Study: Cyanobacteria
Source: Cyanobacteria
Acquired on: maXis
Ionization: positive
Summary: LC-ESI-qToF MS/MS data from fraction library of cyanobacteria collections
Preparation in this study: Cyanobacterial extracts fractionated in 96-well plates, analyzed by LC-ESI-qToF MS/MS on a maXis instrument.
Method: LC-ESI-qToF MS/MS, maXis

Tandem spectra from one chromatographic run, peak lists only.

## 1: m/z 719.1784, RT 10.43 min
```
'441.2485' '100.0'
'183.1736' '22.4'
'226.9509' '19.3'
'716.6556' '17.3'
'520.2968' '16.3'
'715.5977' '16.1'
'519.2987' '15.5'
'717.5134' '15.1'
'716.5956' '14.3'
'442.2551' '12.8'
'716.5084' '12.6'
'184.9636' '10.6'
'343.1870' '10.6'
'369.3184' '10.4'
'95.0859' '10.2'
'110.0614' '10.0'
'386.1931' '10.0'
'241.9053' '9.8'
```

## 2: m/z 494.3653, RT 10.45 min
```
'226.9505' '100.0'
'215.0557' '94.6'
'453.7945' '75.0'
'306.2888' '60.9'
'177.1132' '58.7'
'393.2374' '56.5'
'308.8087' '50.0'
'248.7849' '48.9'
'352.8096' '48.9'
'158.9671' '47.8'
'195.1023' '47.8'
'270.3159' '45.6'
'408.7953' '45.6'
'413.2573' '45.6'
'288.9187' '43.5'
'294.9305' '43.5'
'216.0624' '42.4'
'293.2855' '42.4'
```

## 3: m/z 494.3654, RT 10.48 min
```
'226.9545' '100.0'
'432.2754' '49.2'
'374.8620' '48.4'
'492.3141' '48.4'
'158.9712' '46.1'
'141.1652' '43.0'
'291.2002' '39.8'
'215.0548' '36.7'
'482.8762' '35.2'
'492.4053' '35.2'
'408.7992' '33.6'
'427.2710' '33.6'
'462.3315' '33.6'
'242.2868' '32.8'
'357.1402' '32.8'
'270.3226' '32.0'
'426.2555' '32.0'
'167.0402' '31.2'
```

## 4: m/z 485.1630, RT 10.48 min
```
'483.3517' '100.0'
'129.0562' '41.4'
'189.1663' '41.4'
'351.0327' '41.4'
'109.1157' '40.6'
'179.1798' '40.6'
'105.0792' '39.1'
'140.1527' '36.7'
'419.3482' '36.7'
'482.4768' '36.7'
'184.1716' '34.4'
'371.1683' '33.6'
'264.1642' '32.8'
'195.0917' '32.0'
'482.5089' '31.2'
'414.2817' '30.5'
'424.3389' '30.5'
'216.9264' '29.7'
```

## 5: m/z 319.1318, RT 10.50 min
```
'279.1964' '100.0'
'95.0899' '57.4'
'279.2276' '56.5'
'184.8911' '52.8'
'109.1023' '50.9'
'110.8752' '50.9'
'131.9686' '50.9'
'317.1215' '50.9'
'185.1154' '48.1'
'287.1797' '48.1'
'224.1759' '47.2'
'280.1959' '45.4'
'317.1541' '42.6'
'156.1385' '41.7'
'221.9200' '41.7'
'244.2108' '40.7'
'311.2090' '40.7'
'308.7074' '39.8'
```

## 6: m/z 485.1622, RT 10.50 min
```
'339.9323' '100.0'
'205.0383' '93.4'
'482.7975' '80.3'
'257.1472' '78.7'
'449.3893' '78.7'
'313.1993' '77.1'
'354.8837' '75.4'
'358.2658' '75.4'
'483.3014' '73.8'
'182.2000' '72.1'
'450.1321' '70.5'
'482.5338' '70.5'
'482.2676' '67.2'
'261.1261' '62.3'
'342.9403' '62.3'
'441.2882' '60.7'
'480.6616' '60.7'
'482.9768' '60.7'
```

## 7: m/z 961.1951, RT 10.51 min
```
'345.0269' '100.0'
'226.9514' '77.4'
'658.3096' '74.8'
'957.4992' '57.4'
'684.3687' '53.9'
'209.1594' '52.2'
'299.0909' '48.7'
'917.4609' '47.8'
'282.2837' '46.9'
'500.3757' '46.1'
'244.7491' '45.2'
'274.9525' '45.2'
'458.2541' '44.3'
'105.0751' '43.5'
'414.9503' '42.6'
'426.2473' '42.6'
'655.3395' '42.6'
'847.4402' '42.6'
```

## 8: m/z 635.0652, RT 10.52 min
```
'593.2752' '100.0'
'533.2551' '59.2'
'594.2787' '43.7'
'575.3014' '41.4'
'534.2574' '21.5'
'576.3011' '14.7'
'595.2800' '11.3'
'362.9275' '7.6'
'459.2185' '5.7'
'461.2285' '5.2'
'535.2565' '4.8'
'633.4284' '4.2'
'505.2215' '4.2'
'460.2216' '4.1'
'492.2453' '4.1'
'487.2465' '4.0'
'447.2167' '3.7'
'577.3077' '3.7'
```

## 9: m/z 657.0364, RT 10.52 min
```
'539.2396' '100.0'
'540.2454' '40.8'
'654.4656' '12.4'
'541.2449' '12.2'
'164.9173' '5.5'
'555.2319' '5.3'
'511.2057' '5.1'
'149.0588' '5.0'
'510.1965' '5.0'
'538.2419' '4.6'
'571.2651' '4.5'
'583.2376' '4.3'
'542.2571' '4.2'
'655.5126' '4.2'
'204.1758' '4.0'
'370.9958' '3.9'
'618.3007' '3.8'
'237.1439' '3.7'
```

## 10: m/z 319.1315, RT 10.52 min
```
'280.2420' '100.0'
'229.0229' '76.3'
'261.2238' '68.4'
'45.9615' '63.1'
'317.2185' '63.1'
'226.7667' '56.6'
'317.1190' '56.6'
'252.8823' '55.3'
'287.1628' '55.3'
'290.9082' '55.3'
'169.1275' '53.9'
'138.9748' '52.6'
'250.8768' '52.6'
'185.8851' '51.3'
'279.2325' '51.3'
'298.2860' '50.0'
'180.1988' '48.7'
'243.2042' '48.7'
```

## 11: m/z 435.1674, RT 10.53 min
```
'417.3288' '100.0'
'365.0059' '79.1'
'324.3307' '76.1'
'292.2368' '70.2'
'414.7314' '68.7'
'418.3416' '68.7'
'309.0781' '65.7'
'369.1122' '64.2'
'170.9700' '59.7'
'184.8853' '59.7'
'211.1327' '59.7'
'263.7794' '59.7'
'298.9773' '58.2'
'402.3626' '58.2'
'419.2626' '58.2'
'180.9878' '56.7'
'306.2112' '56.7'
'321.1595' '56.7'
```

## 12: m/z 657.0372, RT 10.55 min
```
'539.2410' '100.0'
'540.2452' '47.6'
'541.2457' '16.4'
'525.2161' '5.7'
'583.2208' '4.3'
'510.1973' '4.1'
'654.4213' '4.0'
'484.2159' '3.9'
'542.2457' '3.3'
'655.4048' '3.1'
'524.2180' '2.9'
'313.2665' '2.9'
'399.2395' '2.8'
'655.4689' '2.8'
'171.1212' '2.8'
'288.2129' '2.8'
'249.1480' '2.7'
'318.1675' '2.5'
```

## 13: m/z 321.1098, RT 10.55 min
```
'319.2632' '100.0'
'184.8905' '74.6'
'279.2363' '49.2'
'252.8510' '45.8'
'259.0626' '42.4'
'319.1907' '42.4'
'163.1512' '39.8'
'282.0232' '39.8'
'279.1908' '38.1'
'252.8795' '37.3'
'277.2113' '37.3'
'319.1338' '36.4'
'261.1103' '33.9'
'219.1718' '32.2'
'319.2228' '25.4'
```

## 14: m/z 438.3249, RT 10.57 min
```
'371.3994' '100.0'
'215.2528' '86.8'
'305.2007' '85.3'
'436.3119' '79.4'
'435.3979' '75.0'
'329.2531' '67.7'
'436.3493' '67.7'
'158.8035' '66.2'
'186.2255' '63.3'
'242.2868' '63.3'
'371.1578' '63.3'
'240.2747' '60.3'
'423.3281' '60.3'
'435.3564' '60.3'
'353.1285' '57.4'
'375.3332' '57.4'
'379.3033' '55.9'
```

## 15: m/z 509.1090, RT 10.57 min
```
'507.3938' '100.0'
'463.3847' '55.9'
'423.3445' '51.2'
'507.3076' '46.5'
'225.1280' '43.3'
'250.1624' '43.3'
'230.0433' '41.7'
'82.8908' '38.6'
'464.5277' '38.6'
'363.3587' '37.8'
'446.8629' '37.0'
'259.2425' '35.4'
'371.1584' '35.4'
'506.5796' '34.6'
'230.2359' '33.9'
'428.1982' '33.9'
'506.5258' '33.1'
'410.4799' '32.3'
```

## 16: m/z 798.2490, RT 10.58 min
```
'796.5413' '100.0'
'556.5833' '54.7'
'557.5811' '54.1'
'252.8754' '52.8'
'795.4976' '52.2'
'507.3996' '48.4'
'584.6100' '46.6'
'414.2180' '41.5'
'142.0276' '38.4'
'592.8233' '38.4'
'795.5356' '37.8'
'769.0192' '37.1'
'635.3103' '35.8'
'529.2550' '35.2'
'461.2380' '34.0'
'269.2871' '33.3'
'136.0883' '32.1'
'407.3105' '32.1'
```

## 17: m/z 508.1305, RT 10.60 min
```
'306.8983' '100.0'
'505.3550' '85.7'
'230.0433' '75.0'
'506.3519' '65.5'
'505.3250' '61.9'
'242.9348' '60.7'
'452.5304' '57.1'
'362.9262' '55.9'
'231.0246' '53.6'
'371.1691' '52.4'
'441.3185' '52.4'
'373.1578' '50.0'
'361.2183' '48.8'
'191.0738' '47.6'
'417.3790' '45.2'
'228.2651' '44.0'
'467.3484' '44.0'
'505.4442' '44.0'
```

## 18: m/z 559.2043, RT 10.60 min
```
'217.1204' '100.0'
'557.3997' '39.6'
'557.4313' '38.3'
'434.2508' '37.3'
'435.2544' '35.5'
'461.2384' '31.3'
'535.2989' '30.0'
'557.2428' '29.5'
'542.4112' '25.8'
'447.2134' '24.9'
'521.3184' '24.4'
'556.4236' '24.0'
'369.1972' '23.0'
'450.7836' '22.6'
'462.2427' '21.7'
'283.2313' '21.2'
'299.1604' '21.2'
'430.8996' '21.2'
```

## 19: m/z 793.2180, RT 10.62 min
```
'791.5217' '100.0'
'497.3065' '71.8'
'226.9516' '26.1'
'790.5157' '24.4'
'789.5053' '23.5'
'498.3106' '21.1'
'537.3069' '19.4'
'538.3006' '18.1'
'123.1150' '16.6'
'789.6868' '16.2'
'137.1325' '15.5'
'127.0409' '14.4'
'410.2336' '14.0'
'584.6281' '14.0'
'271.1482' '12.5'
'248.0984' '12.1'
'322.2451' '11.9'
'457.8331' '11.9'
```

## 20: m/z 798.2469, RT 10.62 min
```
'794.5439' '100.0'
'795.5463' '68.3'
'796.5471' '36.8'
'556.5773' '35.0'
'584.6172' '29.0'
'497.3091' '20.7'
'498.3230' '17.1'
'557.5859' '14.4'
'184.0720' '13.3'
'734.6171' '12.8'
'214.9698' '12.6'
'537.3148' '12.6'
'670.5897' '12.4'
'218.9156' '12.1'
'371.2302' '11.9'
'431.2836' '11.9'
'796.7091' '11.9'
'323.2569' '11.7'
```

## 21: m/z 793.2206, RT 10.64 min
```
'497.3085' '100.0'
'791.5294' '53.3'
'537.3033' '33.3'
'498.3160' '31.0'
'790.5119' '30.1'
'789.5096' '25.5'
'226.9516' '20.7'
'313.2729' '14.9'
'538.3012' '12.4'
'789.7763' '9.4'
'791.6929' '9.1'
'790.6511' '9.0'
'539.3040' '8.8'
'149.0930' '8.7'
'454.2970' '8.5'
'613.4860' '8.5'
'286.2432' '8.4'
'420.7028' '8.1'
```

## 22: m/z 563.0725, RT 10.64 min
```
'524.3256' '100.0'
'535.2972' '89.7'
'435.2511' '85.2'
'461.2309' '79.4'
'362.9238' '71.9'
'536.2910' '66.5'
'436.2551' '53.1'
'561.4087' '51.8'
'447.2200' '44.6'
'517.2623' '44.2'
'449.2599' '37.9'
'294.9481' '35.7'
'433.2295' '34.8'
'158.9672' '33.9'
'507.2707' '33.9'
'448.2242' '33.5'
'534.2627' '33.5'
'430.9105' '33.0'
```

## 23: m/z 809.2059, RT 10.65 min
```
'681.4230' '100.0'
'807.5199' '47.8'
'682.4177' '35.6'
'497.3099' '30.2'
'683.4191' '17.6'
'761.4772' '17.6'
'498.3097' '13.9'
'721.4560' '13.4'
'425.1848' '10.4'
'626.3927' '10.2'
'242.9408' '9.6'
'806.5067' '9.6'
'508.4169' '9.5'
'162.0954' '9.3'
'611.3746' '9.3'
'243.1890' '9.0'
'143.0752' '8.9'
'331.1909' '8.9'
```

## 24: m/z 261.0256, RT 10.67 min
```
'161.1392' '100.0'
'259.1557' '89.4'
'219.1006' '81.8'
'95.0852' '75.7'
'185.0859' '74.2'
'133.0225' '69.7'
'203.8066' '69.7'
'259.0756' '65.2'
'163.1436' '63.6'
'259.0276' '60.6'
'259.1087' '60.6'
'205.0387' '57.6'
'153.0532' '54.5'
```

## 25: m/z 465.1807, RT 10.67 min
```
'226.9520' '100.0'
'463.2742' '68.0'
'462.4950' '54.1'
'272.0896' '39.3'
'463.3378' '36.9'
'270.3198' '36.1'
'445.3679' '34.4'
'258.9123' '32.8'
'462.1698' '32.8'
'310.1783' '31.1'
'332.8193' '30.3'
'433.2366' '28.7'
'463.4066' '26.2'
'462.3318' '25.4'
'462.4299' '23.8'
'462.3469' '22.1'
```

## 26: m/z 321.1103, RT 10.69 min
```
'245.2209' '100.0'
'225.1901' '93.9'
'319.2211' '93.9'
'279.1934' '83.8'
'184.8876' '81.8'
'319.1501' '79.8'
'221.2239' '78.8'
'91.0601' '74.7'
'193.1567' '62.6'
'137.1369' '58.6'
'167.1817' '55.5'
'207.1868' '52.5'
'263.2411' '50.5'
'151.1128' '48.5'
'205.1893' '48.5'
'105.0690' '47.5'
'95.0918' '46.5'
'97.1011' '46.5'
```

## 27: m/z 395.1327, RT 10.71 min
```
'393.2091' '100.0'
'226.9488' '91.0'
'393.2959' '50.7'
'285.2941' '39.5'
'147.1286' '36.5'
'337.1092' '29.8'
'137.0996' '29.1'
'353.2360' '29.1'
'107.0859' '28.3'
'122.9845' '28.3'
'296.1383' '28.3'
'358.1490' '28.3'
'328.2346' '26.9'
```

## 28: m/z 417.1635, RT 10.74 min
```
'321.2463' '100.0'
'415.3092' '92.8'
'313.2876' '57.3'
'321.0172' '53.6'
'127.1486' '47.3'
'239.2358' '47.3'
'229.9487' '46.4'
'153.0580' '44.6'
'375.3042' '44.6'
'410.3825' '43.7'
'319.2262' '41.8'
'149.0201' '38.2'
'234.0742' '38.2'
'414.2213' '37.3'
'226.9558' '36.4'
'346.9843' '35.5'
'351.7456' '35.5'
'356.1561' '35.5'
```

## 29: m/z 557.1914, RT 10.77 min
```
'279.1948' '100.0'
'555.3995' '69.2'
'230.0387' '46.5'
'317.1778' '45.9'
'216.9226' '32.4'
'146.1164' '30.8'
'451.3147' '30.3'
'554.3649' '30.3'
'553.3607' '28.7'
'132.0850' '27.6'
'250.2937' '27.6'
'553.8992' '27.0'
'273.1477' '26.0'
'203.1815' '25.4'
'315.2238' '25.4'
'425.1382' '24.9'
'516.5038' '24.9'
'269.2339' '23.8'
```

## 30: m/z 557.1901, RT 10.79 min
```
'279.1917' '100.0'
'294.9444' '52.2'
'555.3293' '48.7'
'528.7135' '47.8'
'161.1213' '45.2'
'229.1193' '44.3'
'209.0990' '43.5'
'487.0352' '42.6'
'554.3772' '41.7'
'263.1915' '40.9'
'357.2495' '40.9'
'362.7927' '40.0'
'534.6606' '40.0'
'245.1135' '39.1'
'487.0001' '39.1'
'185.8906' '38.3'
'317.1634' '38.3'
'512.4269' '38.3'
```
